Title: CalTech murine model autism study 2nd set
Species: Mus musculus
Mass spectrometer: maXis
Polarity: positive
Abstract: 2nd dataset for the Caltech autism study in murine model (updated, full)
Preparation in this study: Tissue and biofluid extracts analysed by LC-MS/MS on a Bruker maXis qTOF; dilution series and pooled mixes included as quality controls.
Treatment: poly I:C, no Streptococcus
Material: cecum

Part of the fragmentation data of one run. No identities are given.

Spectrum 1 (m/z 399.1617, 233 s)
m/z & INTENSITY \\
79.0553 & 6 \\
116.0698 & 4 \\
131.0013 & 3 \\
135.0836 & 4 \\
159.1148 & 3 \\
160.1346 & 3 \\
171.0824 & 5 \\
174.0281 & 3 \\
176.1199 & 3 \\
181.1081 & 4 \\
184.0892 & 3 \\
212.1524 & 3 \\
216.1015 & 3 \\
216.1394 & 3 \\
223.0977 & 3 \\
245.1490 & 3 \\
270.1812 & 3 \\
280.1386 & 4 \\
285.1241 & 4 \\
299.1060 & 4 \\
309.2111 & 4 \\
339.1482 & 4 \\
339.6780 & 3 \\
345.2626 & 3 \\
353.2769 & 3 \\
356.2205 & 4 \\
381.3099 & 7 \\
383.2034 & 6 \\
384.2795 & 3 \\
385.8908 & 4 \\
388.1681 & 3 \\
397.1037 & 6 \\
397.1750 & 3 \\
397.2452 & 19 \\
397.2985 & 3 \\
399.1623 & 100 \\

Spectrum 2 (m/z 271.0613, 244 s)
m/z & INTENSITY \\
141.0561 & 6 \\
147.1232 & 5 \\
153.0180 & 6 \\
157.1051 & 4 \\
159.0797 & 4 \\
159.1171 & 9 \\
171.1213 & 6 \\
177.1100 & 4 \\
187.1096 & 4 \\
196.1089 & 7 \\
197.0656 & 7 \\
200.1523 & 4 \\
201.1015 & 5 \\
203.1023 & 5 \\
203.1726 & 5 \\
205.1603 & 5 \\
207.1150 & 4 \\
208.1206 & 5 \\
208.2232 & 5 \\
210.1065 & 7 \\
210.1709 & 4 \\
213.1169 & 5 \\
226.1728 & 4 \\
237.1911 & 5 \\
239.8715 & 5 \\
247.1711 & 4 \\
251.1313 & 6 \\
253.1451 & 5 \\
258.0187 & 4 \\
260.1416 & 15 \\
261.1025 & 4 \\
267.1652 & 6 \\
269.0378 & 11 \\
269.0773 & 4 \\
269.1441 & 8 \\
271.0583 & 100 \\

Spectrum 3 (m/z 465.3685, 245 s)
m/z & INTENSITY \\
123.0796 & 10 \\
145.0993 & 13 \\
158.1171 & 11 \\
159.1152 & 12 \\
161.0955 & 8 \\
185.1335 & 15 \\
201.1637 & 8 \\
235.1627 & 8 \\
253.1941 & 14 \\
269.1894 & 11 \\
281.2271 & 10 \\
287.2078 & 9 \\
299.2410 & 13 \\
317.2439 & 11 \\
329.2422 & 11 \\
393.2668 & 9 \\
394.3167 & 21 \\
395.3117 & 9 \\
400.2915 & 8 \\
409.2736 & 10 \\
411.3277 & 14 \\
412.3178 & 28 \\
423.1680 & 14 \\
427.2750 & 8 \\
427.3760 & 12 \\
429.3117 & 13 \\
429.3366 & 18 \\
430.3340 & 12 \\
445.2890 & 15 \\
446.3811 & 10 \\
447.3647 & 9 \\
462.2813 & 15 \\
463.2672 & 12 \\
463.3078 & 46 \\
463.3893 & 30 \\
465.3638 & 100 \\

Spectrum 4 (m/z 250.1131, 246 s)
m/z & INTENSITY \\
134.0505 & 34 \\
143.0848 & 37 \\
155.0532 & 18 \\
160.0512 & 22 \\
166.0762 & 15 \\
174.0543 & 16 \\
175.0650 & 23 \\
182.0501 & 100 \\
183.0537 & 18 \\
191.1127 & 19 \\
196.1064 & 14 \\
196.1606 & 19 \\
201.1635 & 20 \\
202.9653 & 15 \\
209.0999 & 35 \\
214.1519 & 12 \\
217.1107 & 15 \\
223.1534 & 21 \\
226.1526 & 14 \\
231.1143 & 22 \\
239.0685 & 14 \\
239.1216 & 16 \\
246.0602 & 12 \\
248.1294 & 27 \\

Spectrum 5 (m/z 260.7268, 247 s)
m/z & INTENSITY \\
95.0868 & 49 \\
97.1024 & 29 \\
105.1188 & 51 \\
107.0850 & 48 \\
109.0992 & 70 \\
110.1077 & 42 \\
114.1041 & 36 \\
129.1450 & 42 \\
132.0550 & 30 \\
133.0995 & 81 \\
135.1147 & 45 \\
145.0840 & 42 \\
146.1195 & 31 \\
152.1277 & 33 \\
156.0786 & 30 \\
163.1488 & 38 \\
166.1389 & 33 \\
173.1494 & 50 \\
175.1351 & 38 \\
187.1509 & 64 \\
192.1395 & 29 \\
202.1798 & 89 \\
223.1461 & 30 \\
229.1655 & 36 \\
234.2035 & 100 \\
236.1102 & 38 \\
237.1532 & 37 \\
243.2166 & 93 \\
249.1088 & 43 \\
249.1304 & 54 \\
249.1644 & 35 \\
251.2173 & 31 \\
251.7220 & 49 \\

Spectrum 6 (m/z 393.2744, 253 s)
m/z & INTENSITY \\
86.0971 & 7 \\
88.0773 & 18 \\
111.0820 & 6 \\
121.1029 & 12 \\
129.0692 & 6 \\
143.0900 & 6 \\
157.1035 & 9 \\
170.1002 & 7 \\
175.0816 & 6 \\
175.1450 & 8 \\
205.0555 & 7 \\
213.0611 & 7 \\
215.1023 & 7 \\
247.1871 & 6 \\
253.1938 & 8 \\
258.0506 & 7 \\
271.1756 & 10 \\
302.0979 & 10 \\
339.2035 & 7 \\
347.2622 & 7 \\
355.2271 & 21 \\
355.2764 & 10 \\
355.9008 & 6 \\
356.2204 & 8 \\
356.2668 & 6 \\
357.2654 & 10 \\
358.2465 & 7 \\
373.2238 & 7 \\
373.2765 & 28 \\
375.2607 & 42 \\
375.7921 & 7 \\
376.1832 & 6 \\
376.2719 & 8 \\
377.2831 & 11 \\
391.2480 & 8 \\
393.2769 & 100 \\

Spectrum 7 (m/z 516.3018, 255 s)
m/z & INTENSITY \\
87.1001 & 17 \\
143.0843 & 21 \\
145.1046 & 18 \\
159.1170 & 32 \\
175.1435 & 19 \\
180.0991 & 13 \\
197.1352 & 24 \\
209.1327 & 41 \\
211.1305 & 16 \\
213.1664 & 14 \\
227.1823 & 16 \\
319.2420 & 29 \\
337.2509 & 44 \\
338.2569 & 19 \\
345.1412 & 14 \\
369.1921 & 18 \\
412.3221 & 37 \\
430.3317 & 37 \\
448.3459 & 39 \\
462.2659 & 100 \\
463.2647 & 23 \\
464.2761 & 14 \\
480.2754 & 22 \\
483.3010 & 14 \\
483.3973 & 14 \\
497.2628 & 15 \\
497.2854 & 15 \\
498.2721 & 16 \\
499.2896 & 16 \\
500.2959 & 14 \\
501.3046 & 15 \\
513.2471 & 16 \\
513.3235 & 13 \\
514.1778 & 14 \\
514.3335 & 15 \\
516.3039 & 37 \\

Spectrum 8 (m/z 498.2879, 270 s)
m/z & INTENSITY \\
123.0534 & 9 \\
126.0215 & 10 \\
136.0629 & 11 \\
145.1006 & 10 \\
149.1273 & 11 \\
157.0990 & 13 \\
159.1193 & 19 \\
173.1308 & 9 \\
185.1319 & 9 \\
189.1265 & 11 \\
199.1489 & 10 \\
202.1669 & 9 \\
213.1583 & 16 \\
215.1837 & 10 \\
227.1444 & 10 \\
230.1609 & 9 \\
241.1951 & 18 \\
309.2566 & 28 \\
327.2650 & 9 \\
337.2523 & 31 \\
338.2569 & 11 \\
355.2657 & 49 \\
356.2445 & 9 \\
398.3113 & 19 \\
415.3453 & 9 \\
418.0889 & 9 \\
427.2973 & 9 \\
448.2880 & 9 \\
480.2747 & 31 \\
495.2693 & 11 \\
495.3366 & 11 \\
495.4243 & 12 \\
495.7861 & 10 \\
496.2589 & 12 \\
496.3081 & 9 \\
498.2922 & 100 \\

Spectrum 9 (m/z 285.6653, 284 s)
m/z & INTENSITY \\
85.0656 & 9 \\
144.0648 & 8 \\
159.1185 & 7 \\
168.0820 & 9 \\
185.0476 & 10 \\
189.1623 & 9 \\
191.1003 & 9 \\
197.1058 & 12 \\
206.1122 & 13 \\
208.1150 & 8 \\
209.1176 & 18 \\
213.1657 & 8 \\
215.1199 & 39 \\
217.0523 & 6 \\
218.1254 & 10 \\
221.0522 & 8 \\
224.1274 & 100 \\
225.1315 & 13 \\
229.0721 & 6 \\
233.1315 & 89 \\
242.1348 & 36 \\
245.1495 & 8 \\
251.1371 & 29 \\
252.1350 & 7 \\
260.1492 & 20 \\
263.1526 & 19 \\
265.1722 & 6 \\
269.1010 & 6 \\
272.1597 & 23 \\
274.1577 & 77 \\
275.1335 & 8 \\
275.1619 & 13 \\
283.1596 & 39 \\
284.1287 & 7 \\

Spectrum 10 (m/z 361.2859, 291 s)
m/z & INTENSITY \\
81.0715 & 8 \\
109.0989 & 5 \\
133.1100 & 8 \\
147.0797 & 29 \\
153.0929 & 6 \\
156.0933 & 7 \\
157.1001 & 8 \\
163.0750 & 6 \\
165.0904 & 5 \\
171.1211 & 9 \\
177.1079 & 5 \\
192.1020 & 5 \\
194.1214 & 5 \\
206.1191 & 7 \\
213.1610 & 6 \\
233.1559 & 5 \\
245.1893 & 11 \\
266.0344 & 5 \\
273.1860 & 8 \\
276.0510 & 9 \\
293.1744 & 6 \\
301.2526 & 7 \\
314.1806 & 10 \\
318.1579 & 5 \\
319.2703 & 8 \\
323.2353 & 10 \\
326.2765 & 5 \\
341.2469 & 28 \\
342.2039 & 8 \\
344.2552 & 21 \\
345.2411 & 11 \\
345.2637 & 9 \\
359.2636 & 17 \\
359.3138 & 6 \\
359.7133 & 6 \\
361.2866 & 100 \\

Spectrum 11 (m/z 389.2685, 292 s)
m/z & INTENSITY \\
81.0705 & 9 \\
109.0987 & 7 \\
117.0707 & 8 \\
119.0869 & 8 \\
121.1009 & 8 \\
131.0865 & 8 \\
133.1018 & 24 \\
135.1174 & 11 \\
143.0862 & 13 \\
145.1015 & 14 \\
147.1160 & 19 \\
149.1323 & 8 \\
159.1183 & 30 \\
161.1322 & 11 \\
173.1322 & 22 \\
177.1270 & 17 \\
181.1229 & 9 \\
189.1665 & 7 \\
195.1380 & 10 \\
199.1486 & 13 \\
201.1647 & 8 \\
213.1635 & 7 \\
223.1504 & 10 \\
325.2496 & 9 \\
335.2342 & 26 \\
337.2540 & 10 \\
343.2622 & 22 \\
345.2716 & 8 \\
353.2485 & 65 \\
354.2479 & 10 \\
355.2641 & 100 \\
356.2668 & 26 \\
371.2563 & 49 \\
373.2723 & 85 \\
374.2790 & 16 \\
389.2657 & 58 \\

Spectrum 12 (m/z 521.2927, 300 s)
m/z & INTENSITY \\
114.0536 & 25 \\
135.0833 & 27 \\
135.1175 & 49 \\
147.1170 & 32 \\
149.1304 & 22 \\
159.1172 & 31 \\
171.1176 & 25 \\
173.1330 & 36 \\
175.1542 & 22 \\
183.1140 & 23 \\
187.1487 & 44 \\
189.1620 & 26 \\
205.1627 & 47 \\
215.1735 & 34 \\
243.1780 & 22 \\
297.1393 & 21 \\
394.2873 & 22 \\
405.3163 & 38 \\
423.3235 & 72 \\
424.2943 & 22 \\
441.3392 & 43 \\
442.3361 & 39 \\
475.2758 & 23 \\
489.3212 & 26 \\
498.4996 & 26 \\
501.3087 & 54 \\
502.3208 & 23 \\
503.2819 & 76 \\
504.3133 & 24 \\
505.2971 & 26 \\
507.5053 & 22 \\
518.3099 & 29 \\
518.3484 & 51 \\
519.3117 & 34 \\
519.4247 & 48 \\
521.2973 & 100 \\

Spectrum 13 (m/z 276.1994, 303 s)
m/z & INTENSITY \\
79.0564 & 8 \\
83.0550 & 7 \\
94.0721 & 6 \\
107.0843 & 4 \\
111.0764 & 9 \\
120.0733 & 5 \\
121.1043 & 7 \\
125.0945 & 4 \\
127.1134 & 6 \\
129.0903 & 4 \\
145.0995 & 4 \\
156.0785 & 6 \\
159.1137 & 7 \\
163.1463 & 23 \\
171.1169 & 4 \\
177.0052 & 4 \\
181.0818 & 4 \\
181.1537 & 8 \\
191.1491 & 5 \\
197.1319 & 5 \\
199.1685 & 14 \\
213.1642 & 5 \\
243.0814 & 4 \\
249.0936 & 6 \\
256.1399 & 6 \\
257.1604 & 6 \\
258.9417 & 3 \\
259.1193 & 6 \\
259.1714 & 100 \\
260.1691 & 12 \\
260.2111 & 4 \\
261.1767 & 9 \\
270.0647 & 3 \\
276.1971 & 21 \\

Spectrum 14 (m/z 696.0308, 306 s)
m/z & INTENSITY \\
185.1478 & 3 \\
190.0895 & 3 \\
213.1644 & 4 \\
225.1683 & 3 \\
233.1943 & 5 \\
317.2256 & 3 \\
357.2955 & 3 \\
384.3106 & 3 \\
394.3117 & 24 \\
395.3154 & 11 \\
411.3368 & 6 \\
412.3228 & 3 \\
438.3622 & 51 \\
438.8632 & 27 \\
439.3681 & 8 \\
447.3691 & 29 \\
447.8694 & 18 \\
448.3672 & 8 \\
448.8742 & 6 \\
456.3720 & 25 \\
456.8716 & 23 \\
457.3711 & 3 \\
465.3813 & 19 \\
465.8773 & 11 \\
466.3559 & 3 \\
466.3902 & 11 \\
474.3868 & 8 \\
474.8837 & 5 \\
483.3852 & 13 \\
483.9018 & 4 \\
492.0864 & 4 \\
492.3932 & 100 \\
492.8941 & 61 \\
493.3903 & 20 \\
493.8982 & 9 \\
693.3497 & 5 \\

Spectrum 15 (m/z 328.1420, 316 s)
m/z & INTENSITY \\
127.0563 & 4 \\
179.0850 & 4 \\
202.1005 & 9 \\
208.1023 & 14 \\
209.1078 & 4 \\
215.1077 & 16 \\
216.1153 & 4 \\
221.1091 & 4 \\
222.1156 & 4 \\
227.1068 & 5 \\
232.1198 & 7 \\
233.1215 & 4 \\
238.1120 & 17 \\
239.0737 & 6 \\
245.0546 & 4 \\
252.1575 & 6 \\
257.1236 & 12 \\
259.1136 & 11 \\
264.1357 & 4 \\
268.1193 & 14 \\
269.1263 & 8 \\
275.1264 & 12 \\
280.1153 & 6 \\
296.1181 & 4 \\
298.1326 & 51 \\
301.1976 & 4 \\
303.1661 & 4 \\
303.6731 & 7 \\
304.1745 & 4 \\
310.1287 & 25 \\
311.1534 & 4 \\
312.6932 & 6 \\
314.6733 & 4 \\
321.7568 & 6 \\
328.1431 & 100 \\

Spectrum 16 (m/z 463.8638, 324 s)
m/z & INTENSITY \\
81.0698 & 3 \\
83.0855 & 3 \\
95.0845 & 3 \\
119.0859 & 3 \\
159.1181 & 4 \\
161.1319 & 3 \\
173.1312 & 4 \\
199.1488 & 9 \\
211.1491 & 7 \\
225.1640 & 3 \\
337.2520 & 4 \\
354.7811 & 4 \\
357.2835 & 3 \\
394.3081 & 8 \\
408.3214 & 5 \\
409.8347 & 21 \\
410.3355 & 10 \\
412.3145 & 10 \\
413.3284 & 5 \\
418.8371 & 99 \\
419.3392 & 45 \\
419.8445 & 10 \\
425.3478 & 4 \\
427.8415 & 100 \\
428.3435 & 46 \\
428.8460 & 12 \\
428.9001 & 3 \\
430.3331 & 11 \\
431.3389 & 4 \\
436.8477 & 21 \\
437.3503 & 6 \\
437.8530 & 3 \\
443.3581 & 5 \\
445.8554 & 6 \\
446.3532 & 6 \\
454.8669 & 7 \\

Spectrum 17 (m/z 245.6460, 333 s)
m/z & INTENSITY \\
79.0537 & 77 \\
81.0716 & 70 \\
98.9816 & 52 \\
127.0778 & 60 \\
142.0787 & 45 \\
145.1007 & 45 \\
161.1317 & 100 \\
162.1289 & 40 \\
175.1506 & 42 \\
177.0863 & 70 \\
179.0045 & 90 \\
195.0834 & 62 \\
216.0637 & 60 \\
232.0725 & 62 \\
242.1059 & 82 \\

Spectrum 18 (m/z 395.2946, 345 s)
m/z & INTENSITY \\
81.0692 & 10 \\
109.1008 & 23 \\
118.0874 & 13 \\
119.0912 & 14 \\
129.0988 & 12 \\
130.0556 & 13 \\
143.0811 & 30 \\
148.0021 & 12 \\
157.1058 & 12 \\
164.1165 & 14 \\
171.1177 & 11 \\
174.9877 & 16 \\
183.1119 & 15 \\
185.1325 & 11 \\
197.1329 & 23 \\
206.1065 & 12 \\
223.1007 & 12 \\
225.1094 & 11 \\
237.1682 & 11 \\
252.1325 & 15 \\
267.1258 & 16 \\
271.1721 & 12 \\
280.2661 & 11 \\
285.1373 & 19 \\
297.2390 & 17 \\
307.1674 & 12 \\
330.2328 & 12 \\
357.2699 & 12 \\
359.2462 & 11 \\
364.1940 & 11 \\
374.2944 & 15 \\
375.1512 & 14 \\
378.3219 & 11 \\
381.2907 & 13 \\
393.2904 & 11 \\
395.2917 & 100 \\

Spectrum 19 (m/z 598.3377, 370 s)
m/z & INTENSITY \\
92.0720 & 1 \\
130.0847 & 2 \\
134.0621 & 2 \\
135.1174 & 1 \\
145.1003 & 1 \\
155.0081 & 1 \\
159.1128 & 2 \\
162.0554 & 58 \\
163.0579 & 3 \\
175.1522 & 2 \\
190.0509 & 19 \\
191.0535 & 3 \\
208.0598 & 100 \\
209.0641 & 11 \\
210.0660 & 1 \\
215.1776 & 2 \\
221.1561 & 2 \\
227.1771 & 1 \\
245.1567 & 4 \\
247.1698 & 2 \\
268.2675 & 2 \\
355.2623 & 27 \\
356.2665 & 5 \\
373.2761 & 1 \\
529.2925 & 1 \\
554.2922 & 2 \\
562.3113 & 4 \\
563.3320 & 3 \\
575.3547 & 1 \\
577.3422 & 4 \\
578.3634 & 1 \\
580.3265 & 5 \\
581.3277 & 2 \\
595.3248 & 2 \\
596.3224 & 2 \\
598.3340 & 5 \\

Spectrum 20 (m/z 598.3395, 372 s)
m/z & INTENSITY \\
146.0613 & 18 \\
147.0646 & 3 \\
147.1163 & 5 \\
162.0552 & 59 \\
163.0583 & 8 \\
164.0606 & 3 \\
190.0504 & 22 \\
208.0602 & 100 \\
209.0627 & 18 \\
213.1637 & 3 \\
239.1819 & 4 \\
245.1559 & 3 \\
260.1689 & 3 \\
273.1817 & 5 \\
281.0342 & 4 \\
309.0480 & 3 \\
338.2683 & 4 \\
355.2601 & 35 \\
356.2712 & 11 \\
373.2739 & 3 \\
414.2505 & 3 \\
462.2750 & 3 \\
488.7815 & 3 \\
511.3158 & 5 \\
529.3186 & 6 \\
535.8076 & 5 \\
547.3262 & 4 \\
557.3086 & 3 \\
562.3162 & 5 \\
575.2928 & 3 \\
575.3278 & 10 \\
576.3207 & 3 \\
577.3137 & 3 \\
580.2846 & 5 \\
595.3022 & 5 \\
598.3394 & 6 \\

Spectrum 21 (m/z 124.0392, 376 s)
m/z & INTENSITY \\
113.9674 & 5 \\
124.0397 & 100 \\

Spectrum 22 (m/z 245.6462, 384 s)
m/z & INTENSITY \\
91.0559 & 10 \\
105.0467 & 15 \\
121.0382 & 19 \\
135.0074 & 12 \\
143.0552 & 14 \\
145.0962 & 12 \\
154.0648 & 13 \\
157.0688 & 16 \\
160.1156 & 12 \\
161.1343 & 11 \\
171.0359 & 12 \\
171.0776 & 17 \\
172.0833 & 12 \\
185.0483 & 15 \\
187.1516 & 15 \\
205.0888 & 12 \\
211.1471 & 11 \\
212.0958 & 14 \\
216.1161 & 19 \\
217.0073 & 11 \\
221.0880 & 12 \\
222.0705 & 13 \\
225.1321 & 67 \\
226.1698 & 12 \\
228.0872 & 12 \\
234.1339 & 100 \\
235.1029 & 16 \\
235.1435 & 13 \\
237.1537 & 20 \\
244.1263 & 13 \\

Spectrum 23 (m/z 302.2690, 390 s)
m/z & INTENSITY \\
76.0428 & 6 \\
79.0575 & 6 \\
81.0589 & 7 \\
85.1018 & 5 \\
88.0412 & 6 \\
88.0772 & 15 \\
89.0775 & 5 \\
106.0873 & 8 \\
109.0994 & 6 \\
123.1226 & 7 \\
154.9406 & 5 \\
167.0151 & 7 \\
179.0454 & 8 \\
190.9669 & 7 \\
204.1141 & 12 \\
205.0809 & 9 \\
225.0723 & 6 \\
232.1343 & 8 \\
241.2226 & 21 \\
241.8519 & 7 \\
253.2798 & 7 \\
258.1326 & 8 \\
262.1104 & 7 \\
271.1209 & 15 \\
275.1125 & 7 \\
282.1678 & 6 \\
282.2761 & 12 \\
283.2724 & 6 \\
284.2588 & 9 \\
284.2963 & 7 \\
285.9532 & 7 \\
297.6903 & 7 \\
298.1003 & 6 \\
300.1868 & 6 \\
300.2888 & 18 \\
302.2714 & 100 \\

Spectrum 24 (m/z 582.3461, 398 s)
m/z & INTENSITY \\
128.0495 & 5 \\
131.0826 & 2 \\
135.1203 & 2 \\
142.9355 & 2 \\
146.0609 & 53 \\
147.0632 & 6 \\
153.0879 & 1 \\
159.1155 & 3 \\
171.1209 & 2 \\
173.1330 & 2 \\
174.0532 & 21 \\
175.0581 & 1 \\
175.0742 & 1 \\
175.1488 & 2 \\
185.1323 & 2 \\
190.0498 & 1 \\
191.0705 & 2 \\
192.0648 & 100 \\
193.0683 & 8 \\
206.0722 & 1 \\
213.1651 & 2 \\
215.1815 & 2 \\
227.1399 & 2 \\
245.1524 & 3 \\
273.1815 & 3 \\
337.2486 & 3 \\
355.2626 & 44 \\
356.2660 & 13 \\
373.2805 & 3 \\
411.3583 & 3 \\
438.3467 & 2 \\
546.3202 & 3 \\
547.3101 & 2 \\
563.3646 & 2 \\
564.3355 & 4 \\
582.3448 & 11 \\

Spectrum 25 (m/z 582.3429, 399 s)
m/z & INTENSITY \\
119.0853 & 3 \\
121.1018 & 1 \\
128.0490 & 3 \\
135.1176 & 3 \\
145.1033 & 3 \\
146.0601 & 55 \\
147.0629 & 6 \\
159.1187 & 2 \\
163.1498 & 1 \\
164.0493 & 2 \\
174.0537 & 25 \\
175.0582 & 3 \\
185.1335 & 2 \\
192.0652 & 100 \\
193.0695 & 7 \\
194.1620 & 2 \\
199.1463 & 2 \\
213.1609 & 2 \\
228.1904 & 1 \\
236.1728 & 2 \\
239.1780 & 2 \\
245.1247 & 2 \\
245.1536 & 4 \\
247.1715 & 2 \\
255.2108 & 2 \\
287.2044 & 2 \\
337.2521 & 4 \\
355.2649 & 44 \\
356.2672 & 11 \\
373.2753 & 4 \\
374.2725 & 2 \\
411.3447 & 2 \\
546.3144 & 3 \\
547.3176 & 2 \\
564.3407 & 4 \\
582.3358 & 6 \\

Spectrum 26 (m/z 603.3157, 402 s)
m/z & INTENSITY \\
98.9831 & 12 \\
109.0302 & 11 \\
127.0393 & 11 \\
138.0548 & 5 \\
140.9946 & 5 \\
145.0491 & 5 \\
155.0074 & 5 \\
173.0223 & 22 \\
174.0294 & 4 \\
175.0592 & 4 \\
192.0670 & 7 \\
193.0681 & 7 \\
199.0950 & 4 \\
204.0874 & 9 \\
207.0063 & 29 \\
214.0483 & 18 \\
215.0500 & 8 \\
225.0148 & 11 \\
243.0270 & 16 \\
281.0436 & 13 \\
282.0452 & 4 \\
299.0508 & 5 \\
317.0621 & 100 \\
318.0680 & 8 \\
319.0630 & 6 \\
320.2488 & 4 \\
355.2620 & 7 \\
413.2679 & 11 \\
414.2645 & 4 \\
511.2685 & 9 \\
512.2730 & 6 \\
565.3347 & 5 \\
583.3603 & 4 \\
600.3497 & 5 \\
600.4045 & 4 \\
601.3166 & 4 \\

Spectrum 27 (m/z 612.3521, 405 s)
m/z & INTENSITY \\
76.0764 & 4 \\
95.0882 & 2 \\
107.0862 & 2 \\
133.0993 & 1 \\
145.0511 & 1 \\
155.1197 & 1 \\
156.0444 & 2 \\
157.0701 & 2 \\
165.0856 & 2 \\
177.1686 & 2 \\
184.0741 & 2 \\
190.0954 & 2 \\
202.1156 & 2 \\
278.2878 & 8 \\
300.0848 & 40 \\
301.0750 & 3 \\
301.7603 & 2 \\
317.0674 & 4 \\
322.2466 & 2 \\
359.2163 & 2 \\
388.2125 & 1 \\
408.2368 & 2 \\
443.7729 & 2 \\
455.2814 & 1 \\
469.3434 & 1 \\
483.2919 & 1 \\
517.8122 & 2 \\
520.2979 & 3 \\
539.3416 & 2 \\
594.3549 & 3 \\
609.2719 & 2 \\
609.3484 & 2 \\
609.3943 & 2 \\
610.3431 & 2 \\
610.8503 & 2 \\
612.3503 & 100 \\

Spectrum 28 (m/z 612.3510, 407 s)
m/z & INTENSITY \\
76.0745 & 5 \\
103.0414 & 5 \\
121.1047 & 3 \\
155.0114 & 4 \\
173.1400 & 4 \\
179.0727 & 4 \\
204.0887 & 3 \\
213.0627 & 3 \\
237.1129 & 3 \\
278.2792 & 7 \\
285.2368 & 3 \\
296.3027 & 5 \\
300.0858 & 53 \\
301.0910 & 6 \\
316.3212 & 4 \\
322.2552 & 3 \\
334.8177 & 3 \\
345.2847 & 3 \\
351.2339 & 3 \\
374.1367 & 3 \\
383.2000 & 3 \\
396.4262 & 3 \\
466.8637 & 3 \\
499.7675 & 3 \\
527.3084 & 3 \\
535.7847 & 4 \\
558.2427 & 3 \\
589.3466 & 4 \\
592.2923 & 5 \\
593.4022 & 3 \\
594.3431 & 8 \\
595.3367 & 4 \\
596.3282 & 3 \\
607.0222 & 2 \\
609.3347 & 3 \\
612.3522 & 100 \\

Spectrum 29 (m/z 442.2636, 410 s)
m/z & INTENSITY \\
83.0842 & 4 \\
97.1046 & 5 \\
98.9845 & 17 \\
111.1199 & 4 \\
116.9918 & 3 \\
119.0867 & 5 \\
121.1001 & 6 \\
123.1152 & 4 \\
135.1175 & 5 \\
149.1295 & 3 \\
155.0103 & 100 \\
161.1328 & 4 \\
163.1443 & 3 \\
173.0200 & 21 \\
175.1488 & 3 \\
187.1457 & 3 \\
189.1635 & 5 \\
201.1676 & 5 \\
203.1775 & 3 \\
215.1810 & 4 \\
229.0466 & 61 \\
230.0487 & 4 \\
231.2116 & 3 \\
247.1714 & 5 \\
249.1833 & 4 \\
251.1739 & 3 \\
269.2479 & 9 \\
299.2610 & 5 \\
367.2222 & 16 \\
368.2312 & 4 \\
425.3801 & 10 \\
426.3755 & 6 \\
439.3539 & 4 \\
440.2800 & 4 \\
440.3640 & 4 \\
442.2643 & 17 \\

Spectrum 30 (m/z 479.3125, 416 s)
m/z & INTENSITY \\
85.0695 & 2 \\
104.1083 & 3 \\
120.0838 & 3 \\
125.0004 & 6 \\
135.1168 & 2 \\
136.1176 & 2 \\
137.0586 & 2 \\
147.1205 & 3 \\
159.1169 & 2 \\
161.1381 & 3 \\
166.0818 & 2 \\
171.0827 & 2 \\
173.1390 & 5 \\
182.1078 & 2 \\
184.0733 & 2 \\
188.1110 & 2 \\
189.1658 & 4 \\
201.1600 & 2 \\
217.2002 & 2 \\
221.0855 & 3 \\
241.0845 & 2 \\
256.1045 & 3 \\
259.1636 & 2 \\
309.2205 & 2 \\
337.2711 & 6 \\
338.2771 & 5 \\
355.0627 & 2 \\
425.3347 & 2 \\
435.2149 & 2 \\
439.3271 & 4 \\
441.1724 & 2 \\
443.3164 & 3 \\
459.3323 & 4 \\
476.3778 & 3 \\
477.3395 & 6 \\
479.3116 & 100 \\

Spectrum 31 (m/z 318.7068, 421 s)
m/z & INTENSITY \\
81.0710 & 13 \\
97.9941 & 16 \\
98.9858 & 14 \\
109.1035 & 28 \\
121.1017 & 11 \\
123.1185 & 21 \\
135.1181 & 27 \\
151.1579 & 8 \\
165.0822 & 10 \\
181.1092 & 10 \\
213.1445 & 15 \\
219.1781 & 14 \\
220.0363 & 10 \\
225.2254 & 13 \\
229.1074 & 12 \\
239.1603 & 16 \\
248.1382 & 14 \\
248.1606 & 15 \\
251.1512 & 12 \\
257.1633 & 10 \\
266.1758 & 11 \\
286.1681 & 14 \\
286.6852 & 18 \\
295.6908 & 24 \\
300.1443 & 9 \\
304.7009 & 17 \\
305.1627 & 9 \\
305.1862 & 10 \\
306.1711 & 12 \\
307.1999 & 100 \\
307.7056 & 21 \\
309.1830 & 9 \\
316.2014 & 49 \\
316.3156 & 14 \\
317.0638 & 10 \\
317.2005 & 13 \\

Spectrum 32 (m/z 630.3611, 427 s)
m/z & INTENSITY \\
76.0739 & 4 \\
109.0295 & 7 \\
140.9961 & 2 \\
151.1660 & 4 \\
156.0287 & 2 \\
171.0066 & 3 \\
173.0215 & 3 \\
187.1438 & 3 \\
207.0050 & 3 \\
220.1477 & 4 \\
243.0293 & 5 \\
247.0610 & 3 \\
271.2920 & 3 \\
281.0422 & 5 \\
291.1016 & 3 \\
300.0825 & 32 \\
300.2908 & 29 \\
301.0890 & 8 \\
301.2949 & 5 \\
313.2727 & 12 \\
314.2638 & 3 \\
317.0635 & 14 \\
322.2627 & 3 \\
362.1400 & 3 \\
459.3525 & 3 \\
534.2789 & 3 \\
543.4095 & 3 \\
559.5029 & 3 \\
580.6358 & 3 \\
605.3385 & 3 \\
611.2861 & 3 \\
612.3419 & 3 \\
627.3695 & 4 \\
628.4272 & 6 \\
628.8278 & 3 \\
630.3599 & 100 \\

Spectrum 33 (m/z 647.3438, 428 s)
m/z & INTENSITY \\
81.0341 & 3 \\
85.0284 & 1 \\
98.9841 & 11 \\
109.0301 & 9 \\
116.9969 & 3 \\
127.0391 & 7 \\
137.0004 & 1 \\
140.9927 & 2 \\
145.0493 & 3 \\
146.0529 & 1 \\
155.0126 & 2 \\
171.0053 & 5 \\
173.0203 & 21 \\
183.0019 & 3 \\
207.0046 & 26 \\
208.0092 & 3 \\
211.0372 & 2 \\
225.0177 & 3 \\
229.0432 & 2 \\
243.0235 & 8 \\
245.0405 & 2 \\
263.0298 & 1 \\
281.0435 & 21 \\
282.0460 & 2 \\
313.2737 & 6 \\
314.2810 & 2 \\
316.9932 & 2 \\
317.0627 & 100 \\
318.0652 & 8 \\
319.0671 & 2 \\
586.2709 & 1 \\
629.3307 & 14 \\
630.3287 & 4 \\
645.3919 & 2 \\
645.4296 & 2 \\
647.3477 & 2 \\

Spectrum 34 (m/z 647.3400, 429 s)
m/z & INTENSITY \\
97.0304 & 2 \\
98.9841 & 7 \\
109.0287 & 3 \\
127.0408 & 3 \\
140.9977 & 1 \\
145.0484 & 2 \\
155.0113 & 3 \\
171.0076 & 4 \\
172.9871 & 1 \\
173.0205 & 13 \\
183.0079 & 6 \\
207.0049 & 23 \\
208.0103 & 2 \\
225.0180 & 4 \\
234.0932 & 1 \\
234.9785 & 1 \\
243.0283 & 13 \\
245.0475 & 2 \\
281.0407 & 14 \\
282.0479 & 2 \\
299.0508 & 3 \\
313.2728 & 3 \\
314.1958 & 2 \\
316.9914 & 1 \\
317.0634 & 100 \\
318.0651 & 7 \\
319.0688 & 2 \\
355.2623 & 1 \\
537.2952 & 1 \\
611.3220 & 2 \\
629.3248 & 11 \\
630.3344 & 3 \\
631.3301 & 1 \\
645.3238 & 1 \\
645.4019 & 1 \\

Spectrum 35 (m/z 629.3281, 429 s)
m/z & INTENSITY \\
98.9834 & 33 \\
109.0296 & 7 \\
127.0360 & 8 \\
173.0204 & 18 \\
175.0304 & 9 \\
183.0047 & 10 \\
207.0052 & 34 \\
225.0134 & 13 \\
243.0245 & 26 \\
281.0134 & 7 \\
281.0388 & 17 \\
288.1948 & 7 \\
299.9644 & 7 \\
300.0793 & 29 \\
300.2821 & 13 \\
313.2718 & 73 \\
314.2780 & 15 \\
317.0620 & 66 \\
318.0651 & 8 \\
322.2849 & 7 \\
337.2678 & 7 \\
341.2734 & 8 \\
382.0806 & 7 \\
391.1053 & 13 \\
393.2372 & 7 \\
499.2646 & 7 \\
506.2179 & 10 \\
508.7739 & 8 \\
513.7704 & 7 \\
562.8464 & 7 \\
583.2793 & 7 \\
626.3041 & 10 \\
626.3658 & 39 \\
627.2966 & 16 \\
627.3731 & 21 \\
629.3303 & 100 \\

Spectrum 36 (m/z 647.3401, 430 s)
m/z & INTENSITY \\
81.0350 & 3 \\
98.9847 & 10 \\
109.0274 & 5 \\
127.0407 & 6 \\
145.0473 & 2 \\
155.0102 & 6 \\
171.0050 & 5 \\
172.9999 & 1 \\
173.0211 & 19 \\
179.0932 & 1 \\
183.0015 & 4 \\
202.1229 & 2 \\
207.0039 & 25 \\
208.0045 & 3 \\
225.0122 & 4 \\
229.0470 & 2 \\
243.0253 & 13 \\
279.2452 & 1 \\
281.0403 & 21 \\
282.0427 & 3 \\
299.0502 & 2 \\
300.2921 & 3 \\
313.2749 & 4 \\
314.2830 & 2 \\
317.0026 & 3 \\
317.0630 & 100 \\
318.0667 & 12 \\
319.0647 & 4 \\
391.0960 & 1 \\
467.2776 & 1 \\
537.2745 & 1 \\
629.3293 & 19 \\
630.3279 & 6 \\
631.3480 & 2 \\
645.3706 & 2 \\
645.4069 & 1 \\

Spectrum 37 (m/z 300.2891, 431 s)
m/z & INTENSITY \\
83.0859 & 4 \\
109.0993 & 3 \\
119.0824 & 3 \\
151.1430 & 3 \\
155.0961 & 4 \\
159.0186 & 3 \\
163.1505 & 4 \\
171.1378 & 3 \\
172.9525 & 8 \\
180.0980 & 4 \\
191.1820 & 3 \\
197.1149 & 6 \\
199.1126 & 4 \\
201.1564 & 3 \\
211.1037 & 4 \\
212.2440 & 4 \\
221.2380 & 4 \\
226.1513 & 3 \\
239.2316 & 3 \\
240.0567 & 4 \\
240.2301 & 5 \\
250.0453 & 5 \\
252.9102 & 3 \\
254.2896 & 11 \\
258.1215 & 4 \\
269.1558 & 6 \\
270.2773 & 18 \\
271.2804 & 4 \\
282.2806 & 21 \\
283.2780 & 9 \\
284.2915 & 4 \\
286.0002 & 4 \\
287.6966 & 4 \\
291.1941 & 4 \\
298.1840 & 3 \\
300.2917 & 100 \\

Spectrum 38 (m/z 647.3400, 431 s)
m/z & INTENSITY \\
98.9855 & 5 \\
109.0281 & 7 \\
117.0745 & 2 \\
127.0381 & 5 \\
140.9953 & 4 \\
145.0425 & 3 \\
155.0082 & 4 \\
171.0010 & 7 \\
173.0214 & 13 \\
183.0058 & 6 \\
187.1075 & 3 \\
207.0027 & 20 \\
208.0047 & 2 \\
225.0177 & 9 \\
229.0405 & 3 \\
234.9771 & 3 \\
243.0254 & 15 \\
245.0434 & 4 \\
281.0421 & 28 \\
313.2727 & 11 \\
314.2790 & 4 \\
316.9854 & 3 \\
317.0632 & 100 \\
318.0679 & 7 \\
319.0734 & 4 \\
362.1353 & 2 \\
417.2028 & 2 \\
569.3317 & 2 \\
616.8311 & 2 \\
629.3223 & 13 \\
630.3372 & 5 \\
631.3372 & 2 \\
644.2972 & 3 \\
644.9645 & 3 \\
645.4075 & 3 \\
645.4804 & 3 \\

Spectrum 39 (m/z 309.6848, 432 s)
m/z & INTENSITY \\
81.0706 & 8 \\
107.0875 & 11 \\
109.1003 & 13 \\
118.0923 & 6 \\
121.1008 & 8 \\
154.0773 & 6 \\
177.1260 & 7 \\
177.1660 & 26 \\
191.0758 & 7 \\
195.0770 & 6 \\
203.0205 & 10 \\
215.1151 & 7 \\
226.1507 & 13 \\
229.1158 & 15 \\
230.1624 & 8 \\
235.1526 & 14 \\
237.0802 & 8 \\
241.1145 & 6 \\
241.2449 & 9 \\
244.1616 & 25 \\
245.1105 & 6 \\
248.1423 & 21 \\
257.1478 & 39 \\
266.1528 & 100 \\
269.1553 & 9 \\
272.2457 & 7 \\
275.1575 & 17 \\
278.1617 & 15 \\
287.1023 & 8 \\
291.1734 & 7 \\
297.6751 & 7 \\
300.1952 & 40 \\
300.6869 & 12 \\
308.0577 & 8 \\
308.0953 & 11 \\

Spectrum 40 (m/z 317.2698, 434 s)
m/z & INTENSITY \\
85.1035 & 18 \\
97.1024 & 15 \\
110.1068 & 10 \\
111.1132 & 8 \\
123.1185 & 17 \\
125.1341 & 17 \\
126.0239 & 8 \\
134.1032 & 9 \\
139.1142 & 9 \\
149.0570 & 11 \\
167.0226 & 8 \\
205.0853 & 9 \\
207.0088 & 10 \\
207.2069 & 19 \\
213.1293 & 9 \\
225.2256 & 23 \\
233.1546 & 11 \\
237.1372 & 9 \\
255.1494 & 9 \\
256.1361 & 10 \\
264.1514 & 8 \\
268.2998 & 11 \\
280.2988 & 9 \\
287.1788 & 14 \\
287.9904 & 9 \\
294.6888 & 10 \\
295.6849 & 8 \\
298.2740 & 22 \\
298.3128 & 33 \\
299.0994 & 8 \\
299.2576 & 100 \\
299.3131 & 10 \\
300.2712 & 17 \\
306.1639 & 11 \\
315.2302 & 10 \\
315.6698 & 13 \\
